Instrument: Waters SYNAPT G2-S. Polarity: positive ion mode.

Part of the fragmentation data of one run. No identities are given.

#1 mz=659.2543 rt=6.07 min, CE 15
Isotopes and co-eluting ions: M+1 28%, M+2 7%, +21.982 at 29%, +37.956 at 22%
121.1008 (8%)
136.9320 (8%)
160.9013 (10%)
178.8727 (6%)
184.0777 (5%)
203.1772 (7%)
212.8502 (13%)
214.0061 (6%)
241.1948 (6%)
268.8766 (6%)
270.1838 (5%)
280.9751 (6%)
294.1345 (6%)
298.9903 (15%)
298.9971 (19%)
343.1959 (10%)
344.1931 (10%)
353.2631 (8%)
361.2817 (5%)
363.2896 (9%)
385.1974 (6%)
385.2693 (8%)
428.4218 (5%)
438.8679 (7%)
439.2008 (13%)
445.9440 (6%)
449.3184 (6%)
479.1885 (16%)
480.1906 (15%)
487.2465 (9%)
534.7944 (11%)
549.3151 (6%)
551.3193 (9%)
620.4353 (6%)
633.4550 (8%)
659.2548 (100%)

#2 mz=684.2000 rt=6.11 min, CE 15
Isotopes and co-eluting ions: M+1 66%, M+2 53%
147.0643 (15%)
148.0708 (5%)
149.0459 (5%)
207.0319 (43%)
208.0359 (7%)
221.0836 (42%)
222.0816 (6%)
222.0905 (4%)
225.0452 (4%)
266.9950 (14%)
267.0008 (18%)
268.9956 (4%)
281.0451 (5%)
281.0516 (13%)
283.0479 (3%)
324.9829 (8%)
324.9915 (5%)
326.9599 (3%)
341.0172 (100%)
342.0139 (18%)
342.0229 (17%)
343.0110 (15%)
343.0190 (9%)
344.0119 (6%)
355.0702 (34%)
356.0667 (4%)
356.0772 (6%)
357.0682 (11%)
359.0310 (5%)
400.9824 (22%)
401.9793 (4%)
429.0857 (52%)
430.0902 (25%)
431.0866 (19%)
489.0567 (5%)
684.1970 (17%)

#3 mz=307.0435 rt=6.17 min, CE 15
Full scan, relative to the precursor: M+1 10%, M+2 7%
122.0722 (51%)
125.8370 (91%)
129.1224 (57%)
130.0811 (46%)
141.9659 (66%)
144.8878 (51%)
155.8325 (51%)
163.1225 (73%)
164.1044 (90%)
164.1354 (78%)
167.0580 (55%)
167.8501 (63%)
174.1805 (57%)
174.8270 (100%)
182.8552 (66%)
203.1399 (55%)
223.8844 (49%)
226.9120 (54%)
228.1398 (58%)
236.1413 (48%)
251.9481 (58%)
251.9694 (87%)
252.8280 (63%)
253.1526 (67%)
262.1826 (96%)
265.1973 (60%)
266.9961 (52%)
268.9929 (58%)
280.0903 (49%)
288.1679 (66%)
290.1689 (69%)
291.1846 (52%)
291.3529 (90%)
292.9102 (85%)
300.9669 (58%)
307.0460 (81%)

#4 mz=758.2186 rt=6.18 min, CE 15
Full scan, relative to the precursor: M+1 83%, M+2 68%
125.0006 (5%)
147.0662 (26%)
149.0455 (6%)
184.0722 (49%)
184.0775 (8%)
185.0762 (5%)
207.0320 (23%)
208.0318 (5%)
221.0841 (48%)
222.0872 (11%)
267.0006 (7%)
281.0510 (100%)
282.0494 (17%)
282.0567 (9%)
283.0464 (12%)
283.0554 (7%)
324.9838 (7%)
326.9649 (23%)
328.9626 (6%)
341.0176 (51%)
342.0169 (23%)
343.0124 (10%)
355.0692 (21%)
355.0762 (6%)
400.9798 (5%)
415.0363 (20%)
416.0332 (11%)
429.0856 (11%)
430.0882 (6%)
431.0833 (5%)
475.0024 (5%)
503.1055 (10%)
504.0999 (8%)
505.1104 (4%)
758.2108 (6%)
758.2244 (9%)

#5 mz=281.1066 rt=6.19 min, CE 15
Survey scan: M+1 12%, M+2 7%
105.0451 (5%)
117.0468 (6%)
119.0592 (6%)
122.0715 (4%)
123.0780 (5%)
125.0165 (17%)
125.0204 (5%)
127.0328 (57%)
139.0975 (4%)
143.0261 (8%)
144.0481 (10%)
145.0579 (6%)
150.0754 (7%)
151.0318 (45%)
152.0366 (15%)
154.0214 (4%)
160.0862 (5%)
163.0194 (4%)
175.0509 (5%)
177.9481 (5%)
178.0430 (100%)
178.9611 (5%)
179.0458 (10%)
180.0338 (4%)
192.9807 (4%)
194.0397 (8%)
201.0480 (5%)
204.0263 (4%)
204.1355 (7%)
205.0174 (6%)
226.9689 (5%)
237.1161 (27%)
238.1220 (5%)
248.9879 (12%)
250.9675 (12%)
267.9986 (5%)

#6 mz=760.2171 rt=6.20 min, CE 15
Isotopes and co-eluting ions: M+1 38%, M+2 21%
124.9986 (10%)
147.0670 (29%)
184.0746 (84%)
185.0771 (12%)
207.0355 (22%)
208.0315 (10%)
221.0860 (35%)
222.0861 (11%)
266.9977 (16%)
269.0009 (8%)
269.9925 (8%)
281.0498 (100%)
281.0602 (19%)
282.0510 (95%)
283.0480 (39%)
283.0562 (8%)
284.0468 (13%)
326.9644 (9%)
326.9715 (20%)
339.0444 (8%)
341.0154 (40%)
342.0169 (49%)
343.0160 (37%)
355.0663 (19%)
356.0736 (19%)
416.0301 (7%)
416.0380 (13%)
417.0370 (12%)
429.0849 (8%)
430.0806 (7%)
430.0905 (10%)
431.0825 (9%)
504.1033 (23%)
583.3118 (15%)
758.5637 (9%)
760.2175 (18%)

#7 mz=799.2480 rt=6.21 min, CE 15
103.0407 (43%)
110.0351 (35%)
143.0817 (57%)
160.1205 (60%)
184.0743 (94%)
199.1700 (26%)
224.1412 (38%)
235.0146 (66%)
250.2190 (100%)
282.0533 (26%)
303.2904 (32%)
307.0470 (38%)
453.2000 (64%)
461.2238 (26%)
523.4783 (28%)
534.0034 (28%)
558.3041 (30%)
597.3286 (28%)
601.4837 (75%)
641.0503 (28%)
644.4625 (26%)
653.9571 (42%)
659.2352 (43%)
698.3496 (64%)
711.3048 (28%)
739.4457 (36%)
758.5692 (43%)
773.5603 (28%)
780.3994 (49%)
785.4409 (28%)
792.0370 (64%)
794.0179 (47%)

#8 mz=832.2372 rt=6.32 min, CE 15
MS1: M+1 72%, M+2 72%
147.0660 (13%)
149.0429 (6%)
184.0738 (15%)
207.0333 (17%)
208.0319 (5%)
221.0837 (36%)
222.0860 (7%)
266.9981 (27%)
267.9963 (4%)
268.9958 (3%)
281.0518 (57%)
282.0508 (15%)
283.0483 (7%)
326.9566 (3%)
326.9650 (8%)
341.0161 (16%)
342.0161 (3%)
355.0701 (100%)
356.0610 (3%)
356.0694 (13%)
357.0695 (11%)
400.9836 (8%)
401.9842 (5%)
415.0319 (9%)
415.0407 (6%)
417.0319 (4%)
429.0901 (7%)
579.1201 (3%)
832.2396 (8%)

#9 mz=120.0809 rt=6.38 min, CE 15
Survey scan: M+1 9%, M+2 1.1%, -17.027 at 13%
103.0537 (100%)
104.0562 (68%)
120.0825 (72%)

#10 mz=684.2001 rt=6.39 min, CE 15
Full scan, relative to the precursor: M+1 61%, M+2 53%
147.0659 (23%)
149.0436 (4%)
207.0300 (28%)
207.0348 (11%)
208.0285 (5%)
208.0360 (7%)
221.0849 (39%)
222.0843 (12%)
225.0435 (5%)
233.9583 (4%)
266.9956 (13%)
267.0004 (30%)
268.0004 (11%)
281.0479 (23%)
281.0555 (8%)
282.0510 (7%)
283.0497 (4%)
324.9791 (6%)
324.9864 (9%)
326.9866 (5%)
341.0179 (100%)
342.0168 (34%)
343.0134 (14%)
355.0679 (27%)
356.0714 (10%)
357.0634 (5%)
400.9811 (12%)
400.9890 (5%)
402.9841 (4%)
429.0855 (50%)
430.0861 (15%)
430.0951 (12%)
431.0910 (6%)
474.9990 (4%)
495.4468 (4%)
629.3204 (4%)

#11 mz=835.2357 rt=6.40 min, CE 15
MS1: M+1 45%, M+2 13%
127.0611 (14%)
147.0653 (19%)
149.0598 (13%)
184.0726 (67%)
207.0320 (39%)
209.0287 (15%)
221.0836 (70%)
222.0844 (61%)
223.0792 (18%)
266.9992 (40%)
267.9980 (16%)
268.0059 (18%)
268.9892 (16%)
268.9984 (24%)
281.0508 (100%)
282.0537 (49%)
283.0462 (24%)
283.0509 (43%)
326.9649 (15%)
327.9681 (14%)
341.0225 (48%)
342.0148 (13%)
343.0137 (41%)
355.0721 (82%)
356.0663 (32%)
356.0721 (45%)
357.0599 (28%)
357.0674 (87%)
358.0653 (29%)
401.9876 (18%)
450.6766 (17%)
490.0521 (13%)
557.5728 (12%)
563.5034 (21%)
680.4630 (14%)
817.5803 (12%)

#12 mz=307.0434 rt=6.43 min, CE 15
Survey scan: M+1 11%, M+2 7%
103.0232 (40%)
106.0630 (27%)
109.0706 (27%)
112.0103 (24%)
112.1533 (52%)
117.0699 (26%)
119.9692 (23%)
120.0468 (27%)
122.0703 (24%)
134.1775 (48%)
134.9879 (28%)
140.9082 (23%)
147.0776 (27%)
148.0760 (49%)
152.0752 (55%)
152.8891 (30%)
164.0806 (43%)
171.0756 (33%)
172.9421 (56%)
175.0536 (23%)
190.8827 (24%)
191.8257 (32%)
200.1444 (25%)
203.0369 (25%)
204.1009 (25%)
214.8182 (27%)
221.0872 (24%)
221.1308 (24%)
228.1375 (29%)
242.1194 (24%)
253.1520 (27%)
262.1809 (100%)
265.1389 (24%)
272.1647 (30%)
284.9390 (38%)
290.1681 (30%)

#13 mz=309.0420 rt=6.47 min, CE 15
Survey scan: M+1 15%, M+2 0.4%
105.0676 (46%)
107.0510 (41%)
110.0356 (89%)
111.0415 (45%)
122.0613 (36%)
131.0592 (52%)
149.0241 (59%)
150.0945 (66%)
150.0991 (94%)
152.0690 (40%)
152.0736 (48%)
171.1180 (38%)
174.1024 (57%)
190.0801 (62%)
193.1506 (37%)
195.0995 (52%)
196.1206 (57%)
206.1121 (59%)
206.9917 (38%)
207.1836 (48%)
215.9309 (41%)
219.1778 (48%)
223.1045 (38%)
233.1608 (71%)
242.1229 (41%)
247.1515 (86%)
253.1474 (76%)
253.1543 (62%)
263.1833 (64%)
267.0009 (64%)
272.1651 (100%)
275.1398 (38%)
281.0526 (77%)
290.1778 (82%)
291.1764 (48%)
292.0171 (41%)

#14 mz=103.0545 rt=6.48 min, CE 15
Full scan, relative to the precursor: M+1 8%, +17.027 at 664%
102.0430 (83%)
103.0563 (100%)

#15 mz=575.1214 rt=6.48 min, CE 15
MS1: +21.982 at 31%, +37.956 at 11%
111.0484 (8%)
116.0358 (7%)
120.0826 (8%)
121.0782 (6%)
135.0826 (8%)
135.1181 (8%)
151.1466 (7%)
175.0033 (19%)
233.1269 (8%)
265.2550 (12%)
271.0412 (6%)
307.0407 (100%)
309.0380 (6%)
309.0459 (11%)
312.1769 (17%)
313.2674 (7%)
313.2736 (15%)
314.2740 (19%)
334.0640 (8%)
400.2374 (9%)
459.2541 (7%)
476.3960 (6%)
489.2281 (8%)
489.2588 (7%)
503.2415 (96%)
504.2426 (30%)
514.2433 (6%)
518.2654 (14%)
532.2475 (7%)
534.2737 (6%)
534.3383 (7%)
539.4423 (6%)
547.2267 (9%)
562.2535 (21%)
562.2659 (11%)
563.2567 (18%)

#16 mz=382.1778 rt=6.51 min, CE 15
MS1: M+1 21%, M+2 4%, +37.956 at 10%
125.0161 (4%)
126.0250 (31%)
127.0308 (8%)
170.0754 (5%)
185.0978 (100%)
186.0993 (7%)
186.1048 (3%)
187.0937 (4%)
338.1912 (5%)

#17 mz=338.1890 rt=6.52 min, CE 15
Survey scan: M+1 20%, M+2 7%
125.0136 (5%)
125.0187 (9%)
126.0249 (44%)
157.0648 (6%)
185.0979 (100%)
187.0931 (11%)
187.1044 (4%)
249.8064 (6%)
296.2962 (4%)
338.1843 (5%)
338.1910 (4%)

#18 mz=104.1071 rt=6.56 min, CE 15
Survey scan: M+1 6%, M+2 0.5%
100.3601 (22%)
101.2826 (9%)
101.3262 (36%)
101.8478 (9%)
102.2355 (12%)
102.4582 (16%)
104.1076 (100%)

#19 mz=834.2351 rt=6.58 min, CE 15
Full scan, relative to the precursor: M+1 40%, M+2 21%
147.0633 (15%)
149.0432 (9%)
184.0726 (51%)
207.0298 (13%)
207.0351 (13%)
221.0844 (49%)
222.0843 (29%)
266.9953 (18%)
267.0009 (26%)
267.9989 (15%)
268.9984 (25%)
281.0501 (88%)
282.0520 (21%)
283.0433 (19%)
326.9662 (17%)
327.9628 (12%)
329.9581 (13%)
341.0203 (28%)
342.0155 (9%)
343.0139 (14%)
355.0688 (100%)
356.0625 (18%)
356.0701 (55%)
357.0556 (9%)
357.0671 (35%)
357.0769 (14%)
408.6638 (10%)
415.0316 (9%)
416.0412 (9%)
430.0879 (11%)
431.0910 (16%)
537.4854 (10%)
563.4988 (9%)
821.7142 (13%)
834.2253 (10%)
834.2414 (39%)

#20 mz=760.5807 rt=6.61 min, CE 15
104.1091 (6%)
147.0659 (35%)
148.0638 (10%)
184.0750 (82%)
185.0744 (10%)
186.0782 (7%)
207.0315 (15%)
221.0849 (23%)
223.0829 (6%)
281.0507 (100%)
282.0530 (37%)
283.0474 (31%)
284.0500 (18%)
326.9650 (11%)
327.9649 (8%)
328.9633 (7%)
328.9713 (7%)
341.0199 (18%)
342.0159 (27%)
343.0097 (11%)
343.0187 (9%)
344.9974 (5%)
345.9829 (8%)
355.0665 (13%)
356.0691 (11%)
357.0702 (7%)
358.0713 (5%)
391.7525 (6%)
416.0363 (6%)
417.0355 (9%)
429.0890 (8%)
430.0898 (10%)
432.0884 (10%)
504.1066 (8%)
505.0915 (7%)
505.1090 (16%)

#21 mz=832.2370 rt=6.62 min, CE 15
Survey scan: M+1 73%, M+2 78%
147.0696 (6%)
148.0652 (4%)
149.0461 (8%)
184.0731 (25%)
207.0327 (14%)
208.0294 (9%)
221.0806 (11%)
221.0870 (22%)
222.0797 (10%)
222.0874 (6%)
223.0832 (8%)
225.0412 (5%)
266.9992 (23%)
267.9956 (4%)
268.0031 (7%)
268.9918 (4%)
281.0494 (61%)
282.0499 (5%)
282.0554 (7%)
283.0481 (11%)
300.0656 (6%)
324.9859 (5%)
326.9590 (4%)
326.9713 (7%)
341.0169 (18%)
345.0003 (4%)
355.0688 (100%)
356.0594 (8%)
356.0691 (18%)
357.0654 (12%)
400.9829 (11%)
401.9859 (4%)
429.0863 (11%)
475.0061 (7%)
503.1074 (4%)
832.2252 (8%)

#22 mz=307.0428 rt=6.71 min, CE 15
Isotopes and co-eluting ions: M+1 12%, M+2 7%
101.1100 (74%)
122.0713 (36%)
133.0410 (31%)
137.0971 (44%)
143.1040 (29%)
159.1070 (53%)
164.0833 (41%)
170.0271 (63%)
175.0871 (36%)
181.1021 (58%)
181.9450 (40%)
189.1116 (37%)
206.1184 (46%)
206.9961 (33%)
214.1236 (81%)
217.2432 (72%)
224.1589 (54%)
233.1696 (38%)
234.1010 (47%)
236.1315 (100%)
238.1841 (37%)
244.1329 (35%)
245.1721 (31%)
250.9650 (30%)
251.9251 (40%)
252.9680 (36%)
257.1382 (46%)
262.1756 (79%)
262.1861 (91%)
267.9923 (38%)
268.0130 (54%)
272.1651 (63%)
290.1735 (41%)
293.1831 (58%)
296.8468 (32%)
303.7852 (76%)

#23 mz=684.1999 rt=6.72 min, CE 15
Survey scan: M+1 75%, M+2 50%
147.0628 (12%)
147.0672 (9%)
148.0654 (7%)
149.0429 (6%)
149.0485 (7%)
149.0657 (4%)
207.0338 (28%)
209.0266 (4%)
221.0840 (33%)
221.0901 (6%)
222.0863 (5%)
265.0189 (5%)
266.9912 (8%)
266.9975 (15%)
267.0049 (4%)
267.9995 (11%)
281.0507 (27%)
282.0544 (4%)
283.0532 (4%)
317.0724 (7%)
324.9813 (11%)
325.9867 (7%)
341.0165 (100%)
342.0110 (8%)
342.0202 (12%)
343.0162 (23%)
343.0264 (4%)
355.0699 (41%)
356.0674 (10%)
357.0662 (7%)
400.9820 (10%)
429.0876 (57%)
430.0818 (7%)
430.0895 (16%)
431.0899 (7%)
684.1997 (7%)

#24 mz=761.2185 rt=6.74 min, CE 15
147.0663 (13%)
149.0624 (9%)
184.0721 (100%)
207.0264 (11%)
207.0321 (13%)
209.0299 (20%)
221.0809 (11%)
221.0873 (32%)
223.0831 (18%)
252.9659 (9%)
267.0188 (9%)
281.0480 (58%)
281.0548 (37%)
282.0454 (15%)
282.0531 (36%)
283.0438 (41%)
283.0536 (20%)
285.0523 (11%)
324.9828 (10%)
326.2739 (9%)
328.9602 (18%)
341.0133 (20%)
342.0242 (14%)
343.0096 (19%)
343.0226 (11%)
355.0701 (12%)
357.0736 (10%)
358.0703 (21%)
402.9887 (12%)
415.0318 (11%)
417.0280 (18%)
431.0843 (18%)
505.0987 (14%)
506.0937 (10%)
623.5007 (15%)
761.2089 (18%)

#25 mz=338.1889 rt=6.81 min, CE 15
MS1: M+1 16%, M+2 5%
125.0173 (11%)
126.0247 (19%)
127.0307 (11%)
140.0403 (5%)
157.0672 (5%)
171.0361 (4%)
180.0548 (3%)
185.0988 (100%)
186.0982 (6%)
186.1073 (4%)
222.1067 (5%)
240.0057 (3%)
292.1514 (4%)
296.2937 (4%)
301.1436 (4%)

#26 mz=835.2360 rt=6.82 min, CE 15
184.0732 (100%)
207.0337 (32%)
208.0307 (17%)
221.0852 (32%)
222.0859 (18%)
222.0933 (22%)
223.0821 (16%)
260.0520 (13%)
266.9949 (17%)
267.0012 (18%)
267.9975 (20%)
268.9897 (11%)
269.9896 (13%)
274.0489 (11%)
281.0495 (98%)
282.0496 (26%)
283.0466 (25%)
284.0426 (13%)
326.9662 (14%)
328.9601 (13%)
331.3803 (12%)
355.0664 (38%)
355.0755 (16%)
356.0691 (66%)
357.0651 (30%)
357.0741 (21%)
358.0631 (17%)
359.0717 (21%)
417.0335 (32%)
462.2976 (14%)
550.4951 (12%)
565.5176 (11%)
619.7792 (14%)
755.8814 (11%)
760.4652 (12%)
835.2351 (13%)

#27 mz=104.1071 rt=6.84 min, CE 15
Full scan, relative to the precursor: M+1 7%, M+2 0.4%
100.8284 (11%)
101.7517 (8%)
104.1066 (100%)

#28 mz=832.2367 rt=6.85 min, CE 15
147.0657 (19%)
149.0427 (7%)
184.0743 (42%)
207.0323 (19%)
214.9623 (4%)
221.0808 (24%)
221.0865 (17%)
222.0797 (6%)
222.0890 (8%)
223.0782 (4%)
266.9979 (22%)
267.9997 (6%)
268.9984 (7%)
281.0501 (70%)
282.0505 (15%)
283.0493 (5%)
304.8454 (4%)
324.9908 (4%)
326.9619 (15%)
341.0148 (23%)
341.0222 (15%)
342.0164 (5%)
343.0137 (7%)
355.0681 (100%)
356.0664 (13%)
356.0723 (25%)
357.0673 (16%)
358.0645 (4%)
358.0732 (4%)
400.9825 (9%)
415.0380 (14%)
429.0798 (5%)
429.0904 (5%)
430.0872 (6%)
550.2460 (5%)
832.2386 (14%)

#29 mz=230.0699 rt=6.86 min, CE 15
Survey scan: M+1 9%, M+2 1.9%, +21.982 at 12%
116.0717 (37%)
130.0642 (31%)
134.0954 (100%)
147.0811 (41%)
158.1138 (68%)
158.1188 (32%)
159.0949 (51%)
171.0890 (31%)
190.9958 (57%)
204.0773 (29%)

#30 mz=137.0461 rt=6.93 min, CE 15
119.0343 (51%)
137.0440 (100%)

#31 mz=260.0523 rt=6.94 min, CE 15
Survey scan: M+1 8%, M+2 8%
104.1042 (36%)
104.1080 (78%)
202.1747 (51%)
204.0872 (71%)
215.0874 (43%)
218.0817 (39%)
221.1166 (34%)
225.0095 (31%)
245.1710 (100%)
247.1267 (29%)

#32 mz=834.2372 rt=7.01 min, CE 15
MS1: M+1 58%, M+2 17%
142.1243 (9%)
147.0627 (11%)
147.0681 (26%)
175.1353 (18%)
184.0787 (16%)
207.0285 (12%)
221.0805 (18%)
221.0879 (17%)
222.0849 (22%)
267.0009 (19%)
267.9928 (18%)
281.0498 (47%)
281.0630 (11%)
282.0534 (30%)
283.0462 (35%)
326.9685 (13%)
327.9661 (20%)
341.0190 (33%)
342.0201 (16%)
355.0698 (100%)
356.0641 (17%)
356.0734 (22%)
357.0639 (21%)
359.0615 (9%)
402.9715 (9%)
415.0319 (13%)
417.0380 (15%)
434.6623 (12%)
505.1043 (11%)
530.8856 (11%)
535.4876 (10%)
551.0739 (12%)
651.5275 (10%)
801.2575 (10%)
827.9749 (10%)
834.2326 (14%)

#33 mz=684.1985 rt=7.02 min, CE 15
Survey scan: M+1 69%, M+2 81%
147.0643 (31%)
188.0028 (8%)
189.8621 (7%)
190.0049 (12%)
192.8568 (10%)
201.8547 (10%)
207.0323 (41%)
207.0385 (11%)
221.0860 (33%)
222.0848 (16%)
225.0444 (17%)
266.9990 (10%)
267.0079 (11%)
267.9988 (11%)
268.9980 (10%)
281.0480 (15%)
281.0569 (18%)
282.0516 (12%)
341.0158 (100%)
342.0147 (22%)
343.0103 (13%)
343.0192 (9%)
355.0688 (17%)
355.0759 (15%)
357.0628 (10%)
360.0296 (12%)
362.1574 (12%)
429.0852 (56%)
430.0815 (9%)
430.0943 (21%)
431.0852 (18%)
499.5346 (9%)
521.0164 (7%)
597.3573 (10%)
668.6005 (8%)
684.1949 (9%)

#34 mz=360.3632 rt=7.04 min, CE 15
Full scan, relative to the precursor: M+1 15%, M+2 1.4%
100.0522 (11%)
100.9351 (28%)
103.8707 (16%)
122.0355 (18%)
131.8687 (12%)
141.0580 (12%)
160.0707 (15%)
180.8412 (12%)
206.1311 (19%)
206.8912 (19%)
222.8460 (13%)
251.7763 (25%)
259.0340 (11%)
260.9899 (20%)
268.3010 (100%)
269.2993 (12%)
285.7539 (12%)
285.8798 (12%)
294.9072 (14%)
296.2072 (13%)
303.7055 (13%)
307.7521 (13%)
311.2794 (11%)
319.1275 (11%)
319.3946 (12%)
321.0708 (12%)
323.7917 (18%)
325.3652 (12%)
325.6779 (17%)
326.6522 (14%)
328.1863 (12%)
329.8304 (13%)
333.3329 (16%)
339.0558 (13%)
339.2369 (14%)
360.3650 (83%)

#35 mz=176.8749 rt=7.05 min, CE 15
125.2492 (44%)
150.0920 (84%)
155.2574 (59%)
161.0756 (84%)
165.2157 (66%)
170.3534 (100%)

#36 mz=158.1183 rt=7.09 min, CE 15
133.1026 (55%)
142.0777 (70%)
158.1178 (100%)

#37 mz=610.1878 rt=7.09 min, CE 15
100.0592 (13%)
104.1061 (10%)
147.0687 (12%)
149.0453 (38%)
207.0314 (16%)
208.0173 (11%)
218.8610 (16%)
221.0813 (11%)
221.0872 (38%)
239.1001 (9%)
266.0241 (10%)
267.0006 (62%)
268.9774 (11%)
281.0500 (86%)
282.0529 (19%)
283.0518 (12%)
299.0652 (10%)
326.9649 (18%)
347.1397 (8%)
355.0681 (100%)
356.0675 (28%)
357.0651 (20%)
371.1011 (9%)
376.2953 (23%)
384.9533 (19%)
386.9416 (12%)
400.9772 (26%)
446.3089 (10%)
497.3459 (11%)
513.3281 (10%)
513.3394 (14%)
558.9473 (10%)
586.3501 (9%)
592.2551 (10%)
593.4609 (20%)
610.1853 (18%)

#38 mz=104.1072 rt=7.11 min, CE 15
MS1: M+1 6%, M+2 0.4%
100.5578 (2%)
101.3902 (2%)
102.2281 (2%)
102.5776 (2%)
104.1077 (100%)

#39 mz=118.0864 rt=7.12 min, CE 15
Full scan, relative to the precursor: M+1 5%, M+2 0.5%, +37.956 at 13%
118.0522 (2%)
118.0868 (100%)
118.1530 (3%)
118.2333 (2%)
118.2671 (3%)
118.3003 (3%)

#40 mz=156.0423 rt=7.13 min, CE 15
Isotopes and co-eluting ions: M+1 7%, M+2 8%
132.0809 (100%)
